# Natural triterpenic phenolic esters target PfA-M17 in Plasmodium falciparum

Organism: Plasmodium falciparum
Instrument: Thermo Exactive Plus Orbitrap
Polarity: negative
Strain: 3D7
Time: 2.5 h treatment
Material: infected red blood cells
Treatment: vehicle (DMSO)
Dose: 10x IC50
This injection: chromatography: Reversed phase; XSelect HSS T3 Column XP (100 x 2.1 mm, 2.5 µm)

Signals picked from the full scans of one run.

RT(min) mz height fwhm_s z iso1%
17.85 282.243 1.5e6 6 1 18
17.86 270.206 1.5e6 8 1 18
17.86 283.238 6.1e5 8 - -
17.86 369.274 4.3e5 11 1 21
17.87 573.409 1.8e6 6 1 34
17.87 284.186 1.7e6 6 1 17
17.87 320.206 7.6e5 8 1 19
17.87 371.290 4.0e5 12 1 22
17.88 533.415 2.0e6 5 1 32
17.88 584.498 1.2e6 7 1 36
17.88 547.430 9.9e5 5 1 31
17.88 581.451 6.4e5 7 1 33
17.88 384.238 4.7e5 10 1 24
17.89 353.279 1.8e6 7 1 22
17.89 601.513 1.2e6 4 1 35
17.89 362.270 7.9e5 6 1 17
17.89 530.404 6.1e5 4 1 25
17.89 406.277 6.1e5 6 - -
17.89 459.378 5.5e5 7 1 24
17.89 545.415 5.5e5 6 1 30
17.89 558.446 3.9e5 8 - -
17.89 301.212 1.2e6 9 1 20
17.89 327.264 4.6e5 7 - -
17.90 557.414 2.7e6 6 1 36
17.90 289.164 1.5e6 7 1 16
17.91 385.305 2.2e6 12 1 23
17.91 270.133 1.4e6 6 1 14
17.91 526.456 7.6e5 6 1 33
17.91 509.430 4.9e5 7 1 28
17.91 598.477 4.2e5 13 1 40
17.92 284.266 2.6e6 7 1 17
17.92 585.518 2.1e6 4 1 30
17.92 514.409 2.1e6 5 1 36
17.92 529.420 1.9e6 12 1 31
17.92 260.149 1.9e6 6 1 14
17.92 568.503 1.5e6 6 1 29
17.92 344.206 1.1e6 6 1 18
17.92 460.362 7.3e5 7 1 32
17.92 483.305 5.8e5 7 1 30
17.92 599.461 5.2e5 7 1 31
17.92 510.425 4.6e5 6 1 34
17.93 511.409 2.3e6 6 1 33
17.93 390.282 1.6e6 6 1 23
17.93 330.191 9.8e5 10 1 20
17.93 555.435 8.3e5 5 1 31
17.93 389.286 7.8e5 7 - -
17.93 583.466 7.5e5 6 1 27
17.93 304.175 7.4e5 6 1 19
17.93 344.243 7.3e5 6 1 18
17.93 543.399 7.0e5 5 1 24
17.93 545.451 5.1e5 6 1 33
17.93 516.424 4.3e5 6 - -
17.93 444.367 3.8e5 6 - -
17.93 481.399 3.7e5 6 - -
17.94 443.383 3.8e6 6 1 28
17.94 531.435 2.2e6 6 1 29
17.94 289.211 2.1e6 7 1 16
17.94 514.456 2.0e6 5 1 32
17.94 285.257 1.5e6 4 - -
17.94 653.555 1.0e6 6 1 48
17.94 528.435 9.1e5 6 1 24
17.94 499.410 8.8e5 10 1 27
17.94 591.505 8.4e5 5 1 39
17.94 326.232 7.1e5 6 - -
17.94 458.347 6.7e5 7 1 30
17.94 610.549 5.9e5 6 1 35
17.94 302.159 5.5e5 6 - -
17.94 320.234 5.2e5 5 - -
17.94 482.203 5.0e5 6 - -
17.94 254.175 5.0e5 18 - -
17.94 524.404 4.9e5 6 1 31
17.94 380.246 4.4e5 7 - -
17.94 252.196 4.4e5 6 - -
17.94 496.399 4.1e5 5 - -
17.94 539.440 4.1e5 6 - -
17.94 314.269 3.7e5 13 - -
17.95 428.311 3.9e6 8 1 26
17.95 527.404 3.3e6 6 1 32
17.95 542.451 2.8e6 5 1 34
17.95 543.435 2.3e6 5 1 30
17.95 366.261 1.4e6 8 1 21
17.95 344.279 1.2e6 6 - -
17.95 582.482 4.8e5 6 - -
17.95 499.337 4.2e5 4 - -
17.95 456.295 3.8e5 4 - -
17.95 587.461 3.7e5 13 1 40
17.96 497.430 3.9e6 10 1 36
17.96 499.446 6.2e5 7 - -
17.96 457.363 3.8e5 8 - -
17.97 317.206 4.1e6 6 1 17
17.97 257.186 1.9e6 8 1 13
17.97 508.409 1.5e6 6 1 30
17.97 485.357 1.2e6 4 1 33
17.97 318.190 1.1e6 7 1 19
17.97 501.316 5.5e5 7 1 34
17.97 458.274 3.9e5 6 - -
17.97 458.310 3.8e5 5 - -
17.98 553.456 3.1e6 6 1 33
17.98 282.171 1.6e6 7 1 16
17.98 541.383 1.2e6 5 1 27
17.98 487.337 4.6e5 6 - -
17.99 522.352 9.6e5 6 1 39
17.99 511.373 7.0e5 4 1 28
17.99 447.296 4.5e5 5 - -
18.00 328.211 2.8e6 7 1 20
18.00 471.342 2.7e6 5 1 28
18.00 541.347 2.6e6 6 1 30
18.00 255.123 1.9e6 5 1 16
18.00 511.336 1.8e6 6 1 31
18.00 466.326 9.5e5 5 1 29
18.00 597.409 6.1e5 5 1 37
18.00 515.295 5.8e5 9 1 41
18.00 487.300 4.9e5 8 1 33
18.00 500.332 4.1e5 7 - -
18.01 466.290 4.1e6 6 1 23
18.01 485.285 2.3e6 6 1 26
18.02 356.243 7.8e5 7 1 20
18.02 264.136 7.1e5 7 - -
18.03 387.285 4.0e5 8 - -
18.03 452.311 5.5e5 6 - -
18.03 489.316 5.3e5 8 1 28
18.03 275.185 4.6e5 6 - -
18.04 565.456 2.6e6 7 1 33
18.04 351.264 1.8e6 6 1 22
18.04 368.242 6.2e5 6 1 19
18.04 288.171 6.2e5 4 - -
18.04 492.415 4.2e5 6 1 34
18.04 388.269 3.9e5 7 - -
18.05 301.175 4.2e5 6 - -
18.06 584.534 1.0e6 7 1 34
18.07 299.269 2.9e6 7 1 19
18.07 383.290 7.6e5 7 1 23
18.07 298.273 3.8e5 5 - -
18.08 525.425 7.2e5 4 1 31
18.09 253.191 1.9e6 5 1 14
18.09 512.441 4.5e5 7 - -
18.10 507.342 2.2e6 6 1 28
18.10 526.420 9.9e5 5 1 39
18.11 469.290 2.4e6 7 1 25
18.11 450.296 2.3e6 6 1 27
18.11 457.326 1.0e6 15 - -
18.11 480.342 7.3e5 4 1 30
18.11 465.294 7.0e5 4 1 31
18.11 343.222 5.4e5 8 - -
18.12 300.180 2.8e6 6 1 17
18.12 473.321 2.7e6 13 1 26
18.12 525.352 2.6e6 7 1 27
18.12 287.196 1.8e6 6 1 14
18.12 499.300 1.7e6 8 1 28
18.12 540.363 1.7e6 7 1 30
18.12 424.089 1.6e6 7 1 15
18.12 332.168 1.2e6 8 1 14
18.12 261.169 9.1e5 6 1 15
18.12 539.331 8.6e5 7 1 35
18.12 459.306 8.1e5 12 - -
18.12 585.409 6.8e5 4 1 36
18.12 454.325 6.6e5 7 - -
18.12 400.232 6.3e5 8 1 27
18.12 331.171 5.7e5 8 - -
18.12 556.357 5.2e5 13 - -
18.12 288.161 4.8e5 6 - -
18.12 439.280 4.1e5 8 1 35
18.12 582.446 4.0e5 15 - -
18.13 511.409 3.8e6 6 1 31
18.13 284.251 1.4e6 6 - -
18.13 513.352 6.7e5 22 1 34
18.13 636.493 4.7e5 7 1 36
18.14 475.277 3.6e6 6 1 27
18.14 308.146 1.5e6 7 1 13
18.14 436.218 4.0e5 13 - -
18.15 523.337 2.3e6 6 1 31
18.15 284.252 2.0e6 4 - -
18.15 443.311 1.7e6 6 1 26
18.15 484.337 1.7e6 6 1 32
18.15 284.267 1.4e6 5 1 23
18.15 472.308 8.7e5 6 1 16
18.15 262.120 6.8e5 7 - -
18.15 524.368 6.4e5 19 1 40
18.15 553.347 6.1e5 7 1 28
18.15 413.356 6.0e5 6 - -
18.15 497.321 5.5e5 19 1 27
18.15 472.289 5.3e5 5 1 28
18.15 482.358 5.0e5 7 1 25
18.16 317.207 2.6e6 7 1 15
18.16 256.227 7.0e5 7 - -
18.17 529.347 3.6e6 6 1 28
18.17 441.295 5.1e5 20 - -
18.17 470.321 1.4e6 8 1 27
18.17 566.451 1.0e6 11 1 32
18.17 483.305 7.2e5 15 - -
18.17 362.217 6.1e5 7 - -
18.17 526.347 3.7e5 10 - -
18.18 284.186 2.7e6 12 1 15
18.18 434.301 2.2e6 7 1 28
18.18 310.165 1.2e6 12 1 14
18.18 451.316 1.1e6 10 1 27
18.18 303.191 1.0e6 7 1 13
18.18 282.243 1.0e6 6 1 20
18.18 543.363 7.9e5 10 1 29
18.18 537.352 5.6e5 9 - -
18.18 576.399 5.3e5 5 1 28
18.18 538.347 3.8e5 12 1 30
18.19 495.342 1.9e6 11 1 26
18.19 538.384 5.8e5 9 1 31
18.20 255.170 1.6e6 7 1 16
18.20 399.321 1.1e6 12 1 26
18.21 387.285 4.7e5 22 - -
18.23 540.399 8.3e5 7 1 29
18.23 483.342 6.5e5 7 1 28
18.23 346.186 5.5e5 7 - -
18.23 384.274 5.4e5 6 - -
18.23 455.347 5.0e5 6 1 31
18.23 302.232 4.5e5 7 - -
18.24 441.332 4.2e6 6 1 28
18.24 499.446 1.0e6 6 1 30
18.24 260.149 9.9e5 12 - -
18.24 356.279 8.7e5 6 1 22
18.24 555.326 8.1e5 4 1 30
18.24 527.440 7.1e5 7 1 31
18.24 315.191 3.7e5 8 - -
18.25 399.357 1.7e6 7 1 25
18.25 274.165 1.3e6 13 1 15
18.26 304.175 3.9e6 6 1 16
18.26 497.358 9.9e5 21 1 33
18.26 335.209 9.9e5 6 1 18
18.26 584.498 9.9e5 6 1 36
18.26 529.420 5.4e5 6 - -
18.26 539.368 3.8e5 10 - -
18.26 528.400 3.7e5 6 - -
18.27 468.342 1.3e6 10 1 30
18.27 328.284 1.2e6 6 1 19
18.27 593.378 8.6e5 4 1 37
18.27 412.269 7.7e5 4 1 20
18.27 372.901 7.3e5 133 - -
18.27 512.368 6.6e5 11 - -
18.27 252.196 6.4e5 5 - -
18.27 298.237 5.1e5 6 - -
18.27 596.426 5.1e5 4 1 38
18.28 352.248 4.2e6 5 1 24
18.28 421.306 3.0e6 6 1 25
18.28 284.222 1.9e6 8 - -
18.28 439.316 1.6e6 10 1 27
18.28 301.212 1.5e6 17 1 16
18.28 286.237 1.4e6 7 1 18
18.28 284.149 1.3e6 8 1 16
18.28 425.337 8.9e5 6 1 28
18.28 283.154 8.5e5 9 1 16
18.28 354.264 5.5e5 7 - -
18.28 481.399 4.9e5 6 - -
18.28 340.284 4.3e5 6 - -
18.29 353.279 2.3e6 8 1 23
18.29 370.258 7.9e5 10 1 24
18.30 468.306 3.3e6 4 1 26
18.30 526.420 8.2e5 5 1 30
18.30 383.254 7.6e5 5 1 19
18.30 506.358 5.7e5 7 1 36
18.30 355.295 4.8e5 10 - -
18.31 453.441 1.4e6 7 1 30
18.31 452.311 1.3e6 5 1 27
18.31 536.368 1.2e6 6 1 31
18.31 327.264 6.0e5 6 - -
18.31 436.316 5.4e5 7 - -
18.31 315.264 4.6e5 5 - -
18.32 293.186 6.4e5 6 - -
18.32 520.373 4.1e5 5 - -
18.32 267.123 3.7e5 5 - -
18.32 309.217 6.0e5 6 1 18
18.33 493.326 5.3e5 18 - -
18.34 251.175 2.6e6 6 1 14
18.34 342.300 3.8e5 8 - -
18.35 428.311 1.6e6 12 1 23
18.35 329.207 6.6e5 11 - -
18.35 299.196 6.4e5 11 - -
18.36 286.201 3.6e6 8 1 16
18.36 296.222 1.6e6 5 1 18
18.36 556.358 6.2e5 6 1 32
18.37 481.326 1.4e6 6 1 26
18.37 509.321 7.8e5 5 1 25
18.37 438.284 7.4e5 4 1 24
18.39 523.337 2.0e6 5 1 31
18.39 311.196 1.9e6 7 1 16
18.40 454.280 1.6e6 4 1 28
18.40 612.420 4.0e5 8 1 37
18.40 458.311 4.0e5 6 - -
18.41 469.326 1.8e6 7 1 29
18.41 456.295 1.4e6 5 1 29
18.41 595.394 1.2e6 5 1 33
18.41 526.337 1.1e6 4 1 27
18.41 470.311 4.7e5 5 - -
18.41 261.196 4.7e5 7 - -
18.41 459.295 4.0e5 4 - -
18.42 525.352 4.0e6 6 1 29
18.42 528.352 3.7e6 4 1 29
18.42 527.368 1.4e6 8 1 30
18.42 472.326 4.9e5 4 - -
18.42 368.315 4.8e5 6 - -
18.42 269.087 4.2e5 18 - -
18.43 541.384 1.2e6 5 1 29
18.43 334.178 7.1e5 6 - -
18.43 529.383 5.9e5 7 1 31
18.43 553.384 5.6e5 6 1 29
18.43 542.379 4.0e5 7 - -
18.43 299.200 4.0e5 3 - -
18.44 598.441 1.0e6 6 1 35
18.44 411.321 6.3e5 8 1 31
18.44 545.379 4.9e5 7 1 27
18.45 266.139 1.9e6 5 1 17
18.45 491.347 7.9e5 5 1 30
18.45 596.425 4.4e5 7 - -
18.46 567.399 5.4e5 7 1 29
18.47 298.273 4.1e6 5 1 18
18.47 326.213 7.2e5 6 1 22
18.47 599.425 5.8e5 4 1 33
18.47 601.405 5.2e5 5 1 34
18.47 360.291 4.3e5 6 - -
18.48 367.295 1.7e6 6 1 23
18.48 294.243 6.3e5 7 1 22
18.48 332.222 4.8e5 5 - -
18.48 318.190 4.6e5 6 - -
18.50 283.238 8.3e5 6 - -
18.50 285.180 7.2e5 6 - -
18.50 297.169 4.6e5 7 - -
18.50 429.331 4.6e5 9 - -
18.50 636.493 4.1e5 13 1 50
18.51 356.206 3.5e6 6 1 18
18.51 581.415 1.6e6 6 1 29
18.51 469.363 1.3e6 14 1 23
18.51 547.409 1.0e6 5 1 34
18.51 583.430 9.9e5 4 1 25
18.51 493.363 6.5e5 10 1 30
18.51 510.342 4.3e5 9 - -
18.53 510.389 2.1e6 7 1 30
18.53 492.331 1.1e6 8 1 31
18.53 551.368 9.6e5 4 1 31
18.54 573.405 3.6e6 4 1 35
18.54 567.472 2.3e6 6 1 33
18.54 511.373 2.1e6 5 1 29
18.54 318.183 1.6e6 6 1 17
18.54 565.420 1.6e6 4 1 33
18.54 572.409 9.3e5 4 - -
18.54 337.285 7.4e5 12 1 28
18.54 583.467 7.1e5 6 1 31
18.54 253.167 5.0e5 6 - -
18.54 442.315 4.6e5 6 1 31
18.55 539.368 1.5e6 7 1 28
18.55 365.243 7.2e5 6 1 22
18.55 331.238 5.3e5 4 - -
18.56 523.373 3.5e6 4 1 29
18.57 266.175 3.3e6 8 1 17
18.57 341.316 3.9e5 42 - -
18.58 457.399 1.2e6 9 1 32
18.58 453.332 5.7e5 16 1 30
18.59 471.342 9.7e5 7 - -
18.59 485.358 7.6e5 5 1 25
18.59 542.415 3.8e5 5 - -
18.60 294.206 1.0e6 6 1 20
18.61 545.379 1.2e6 7 1 32
18.61 559.394 9.1e5 5 1 34
18.61 495.379 3.9e5 6 - -
18.62 529.347 1.4e6 13 1 29
18.62 269.186 1.4e6 6 1 13
18.62 362.217 1.3e6 13 1 19
18.62 304.192 1.2e6 6 1 14
18.62 409.342 6.2e5 7 - -
18.62 299.149 5.5e5 7 - -
18.62 512.368 4.9e5 10 - -
18.62 292.154 4.4e5 7 - -
18.62 401.300 4.3e5 7 - -
18.62 512.321 4.0e5 4 - -
18.63 329.243 4.0e6 6 1 19
18.63 455.347 1.5e6 4 1 26
18.63 267.159 1.2e6 10 1 21
18.63 299.196 9.2e5 8 - -
18.63 269.222 5.1e5 6 - -
18.63 526.337 4.4e5 5 - -
18.63 330.191 4.1e6 6 1 20
18.63 284.186 3.7e6 11 1 17
18.63 312.217 3.3e6 10 1 20
18.63 284.149 3.3e6 4 1 15
18.63 522.353 4.6e5 11 - -
18.63 347.279 4.5e5 7 - -
18.63 354.300 3.7e5 10 - -
18.64 497.431 1.5e6 4 1 32
18.64 413.300 1.0e6 6 1 24
18.64 264.159 9.3e5 5 - -
18.64 305.186 8.1e5 8 - -
18.64 250.144 4.3e5 11 - -
18.64 269.138 4.3e5 4 - -
18.64 398.309 3.9e5 10 - -
18.65 489.353 3.1e6 6 1 26
18.65 456.295 1.3e6 4 1 27
18.65 292.191 6.0e5 6 - -
18.65 279.159 5.4e5 6 - -
18.66 328.175 1.5e6 10 1 18
18.66 589.477 1.0e6 3 1 41
18.66 390.284 8.2e5 4 1 29
18.66 329.288 8.0e5 4 - -
18.66 434.310 7.6e5 4 - -
18.66 474.306 5.3e5 4 - -
18.66 619.451 4.3e5 3 - -
